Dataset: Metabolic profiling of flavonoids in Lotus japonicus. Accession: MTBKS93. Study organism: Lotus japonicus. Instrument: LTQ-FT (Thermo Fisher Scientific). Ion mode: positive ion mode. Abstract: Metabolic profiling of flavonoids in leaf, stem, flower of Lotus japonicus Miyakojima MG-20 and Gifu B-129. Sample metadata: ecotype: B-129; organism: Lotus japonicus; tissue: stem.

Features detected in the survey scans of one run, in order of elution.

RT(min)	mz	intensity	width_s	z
36.84	266.2325	4.5e4	13	-
36.84	1466.3937	3.6e4	15	-
36.84	618.6577	3.1e4	7	-
36.85	887.2261	7.5e4	18	-
36.85	818.3076	3.5e4	10	1
36.85	1211.2535	2.7e4	19	1
36.86	379.0382	2.9e4	5	-
36.87	888.7310	1.6e4	17	-
36.88	816.9848	6.0e4	33	-
36.88	1139.6161	4.1e4	3	-
36.88	601.1528	8.3e4	22	-
36.88	617.1266	1.9e4	21	-
36.90	751.2442	1.1e5	9	1
36.90	660.3434	1.6e4	6	-
36.91	1099.5045	2.1e4	3	-
36.91	725.1376	1.8e4	2	-
36.91	266.2324	4.3e4	5	-
36.91	249.2058	3.9e4	6	-
36.93	791.2366	3.6e4	9	1
36.94	482.2231	1.9e4	10	-
36.96	249.2059	4.0e4	10	-
36.98	949.2604	5.4e4	8	1
36.98	519.2071	1.7e4	7	-
36.99	740.2392	2.7e4	9	1
37.01	721.2336	6.9e4	10	1
37.01	761.2260	2.7e4	10	1
37.01	647.2309	1.6e4	8	-
37.02	271.1879	2.1e4	9	-
37.05	642.2755	2.3e4	9	-
37.06	380.0317	5.6e4	4	-
37.06	611.1613	3.5e4	4	-
37.07	562.3337	1.8e4	47	-
37.09	378.0350	6.1e4	10	-
37.09	730.2913	3.3e4	9	1
37.12	800.2601	2.6e4	13	1
37.12	876.2760	2.6e4	9	1
37.12	609.2683	1.7e4	26	-
37.15	266.2324	4.3e4	19	-
37.16	377.0438	4.5e4	3	-
37.16	611.1846	2.7e4	2	-
37.16	551.3444	2.3e4	4	-
37.17	610.2711	8.7e4	4	-
37.18	639.1919	2.2e4	9	-
37.19	271.1879	2.0e4	18	-
37.20	1140.6169	5.3e4	4	-
37.24	1128.3731	2.4e4	10	1
37.24	877.2390	2.3e4	10	-
37.26	786.3018	1.8e4	10	1
37.27	865.2368	7.2e4	10	-
37.28	610.2645	9.1e4	4	-
37.29	376.0379	6.0e4	8	-
37.29	430.1415	3.6e4	9	2
37.29	1101.6549	2.1e4	7	-
37.29	430.1366	1.7e4	9	2
37.30	866.2399	3.0e4	9	-
37.30	897.1740	2.6e4	10	-
37.30	698.2289	1.9e4	10	-
37.32	249.2059	4.3e4	15	-
37.32	843.2556	1.8e4	11	1
37.36	570.3273	3.2e4	3	-
37.38	266.2324	4.5e4	10	1
37.41	380.0321	2.3e4	46	-
37.44	589.1916	7.3e4	11	1
37.44	793.1634	3.2e4	11	-
37.44	763.2321	2.6e4	10	-
37.44	758.2169	2.5e4	8	1
37.44	240.4126	2.1e4	6	3
37.45	1125.6399	8.0e4	4	-
37.46	360.6175	7.5e4	12	2
37.46	801.1577	2.3e4	10	-
37.47	224.1845	1.0e5	3	-
37.48	378.1321	9.8e4	9	2
37.48	757.2554	8.6e4	10	-
37.48	777.2007	5.9e4	12	1
37.48	249.2058	4.6e4	11	1
37.48	252.0927	4.3e4	9	3
37.48	1499.4628	3.9e4	8	-
37.48	360.6138	3.7e4	12	2
37.48	378.6338	3.7e4	8	-
37.48	252.0911	3.3e4	9	3
37.48	380.6135	3.3e4	8	2
37.48	252.0893	2.9e4	10	3
37.48	758.7184	2.6e4	5	-
37.48	1101.6549	2.3e4	14	1
37.48	550.8487	1.9e4	106	-
37.48	562.3337	1.9e4	24	-
37.48	747.2562	1.6e4	7	2
37.49	1347.5173	4.9e4	12	1
37.49	1179.5330	1.7e4	12	2
37.50	379.1381	5.5e4	4	-
37.50	559.1813	4.5e4	11	1
37.54	354.1757	8.8e4	8	1
37.54	689.2791	3.0e4	7	-
37.55	1225.3217	6.9e4	7	1
37.55	1204.3423	2.6e4	7	-
37.55	359.1312	2.2e4	11	-
37.58	761.2070	7.4e4	3	-
37.58	540.9462	2.9e4	2	-
37.58	667.2973	9.9e4	12	1
37.58	1203.3398	5.0e4	7	-
37.61	266.2322	4.3e4	3	-
37.63	249.2059	4.7e4	14	-
37.63	929.1980	4.3e4	8	-
37.63	1268.5987	2.7e4	18	-
37.65	1073.3758	3.2e4	26	-
37.65	991.1103	1.9e4	7	1
37.66	1267.5944	3.5e4	18	-
37.66	930.2017	1.7e4	7	-
37.66	503.0585	1.6e4	27	-
37.68	266.2324	4.7e4	7	-
37.69	1126.6357	4.5e4	4	-
37.69	271.1878	2.4e4	7	-
37.72	1102.6552	4.2e4	5	-
37.74	830.2711	1.7e4	10	1
37.74	562.3336	1.6e4	21	-
37.75	758.2865	3.2e4	9	1
37.75	280.4282	2.0e4	11	3
37.75	327.1071	1.9e4	3	-
37.75	879.2308	1.6e4	15	-
37.77	271.1878	2.8e4	6	-
37.77	983.3399	1.8e4	8	1
37.77	904.7120	1.7e4	11	-
37.79	266.2324	4.4e4	6	-
37.80	420.6386	8.8e4	14	1
37.80	420.6338	4.1e4	13	-
37.80	844.2848	2.3e4	11	-
37.80	1327.3544	2.0e4	13	-
37.81	488.0878	2.9e4	14	-
37.81	814.9690	2.0e4	3	-
37.82	303.0496	2.2e4	7	-
37.82	280.4264	1.6e4	14	3
37.83	843.2819	1.1e5	14	-
37.83	842.2578	4.5e4	12	-
37.83	249.2059	4.2e4	6	-
37.83	421.1403	3.5e4	14	-
37.83	433.1128	2.9e4	15	-
37.83	984.1206	2.2e4	14	-
37.83	475.5901	2.2e4	9	2
37.83	233.0528	2.1e4	5	-
37.84	949.1729	2.2e4	7	-
37.85	421.1356	1.7e4	14	-
37.86	379.0399	4.1e4	3	-
37.86	983.1170	5.0e4	14	-
37.86	716.1240	4.5e4	9	1
37.86	1269.6107	4.3e4	9	1
37.86	991.1115	3.2e4	11	1
37.86	686.2653	3.1e4	13	-
37.86	271.1879	2.6e4	7	-
37.86	967.1542	2.2e4	12	1
37.87	610.2742	6.6e4	4	-
37.88	948.1712	3.4e4	8	2
37.88	465.1134	1.9e4	11	-
37.89	1180.2198	2.1e4	7	-
37.89	487.0846	8.6e4	29	-
37.89	993.1077	1.8e4	11	-
37.89	484.0759	1.7e4	15	-
37.91	716.6256	2.7e4	10	-
37.91	1074.3791	1.9e4	8	1
37.91	1101.6550	1.8e4	5	-
37.94	1139.6067	3.2e4	5	-
37.94	271.1878	2.5e4	4	-
37.96	378.0350	5.8e4	10	-
37.96	249.2059	4.4e4	5	-
37.96	773.2496	2.7e4	8	1
37.97	790.2759	3.5e4	7	-
37.99	667.2972	9.6e4	11	1
37.99	670.2341	2.9e4	8	1
37.99	732.3282	2.0e4	8	-
38.00	266.2324	4.3e4	12	-
38.02	1298.6080	1.9e4	14	-
38.04	726.2603	1.7e4	9	-
38.07	1297.6050	2.6e4	13	-
38.08	665.2816	1.7e4	12	-
38.10	758.2653	4.8e4	9	1
38.11	660.1978	1.6e4	11	-
38.12	816.9645	3.2e4	2	-
38.13	619.2019	7.7e4	13	1
38.13	249.2058	4.2e4	16	-
38.13	380.0320	2.2e4	19	-
38.13	746.3075	1.8e4	11	-
38.13	327.1201	1.6e4	8	-
38.16	659.1943	5.4e4	11	-
38.17	1143.5190	3.0e4	9	1
38.17	816.9655	3.0e4	4	-
38.17	1140.6182	3.0e4	3	-
38.18	560.7693	2.3e4	8	2
38.18	827.4419	1.7e4	9	1
38.19	266.2324	4.7e4	7	-
38.19	989.4945	3.3e4	10	-
38.19	271.1878	2.4e4	6	-
38.21	1102.6583	1.6e4	10	-
38.27	380.0320	2.2e4	8	-
38.27	544.2234	1.6e4	10	-
38.28	1121.7252	2.8e4	3	-
38.28	691.2234	1.9e4	9	-
38.29	266.2324	4.5e4	12	1
38.29	249.2059	4.5e4	14	-
38.30	378.0350	6.4e4	18	-
38.30	756.2705	3.5e4	12	1
38.33	624.1917	1.8e4	11	-
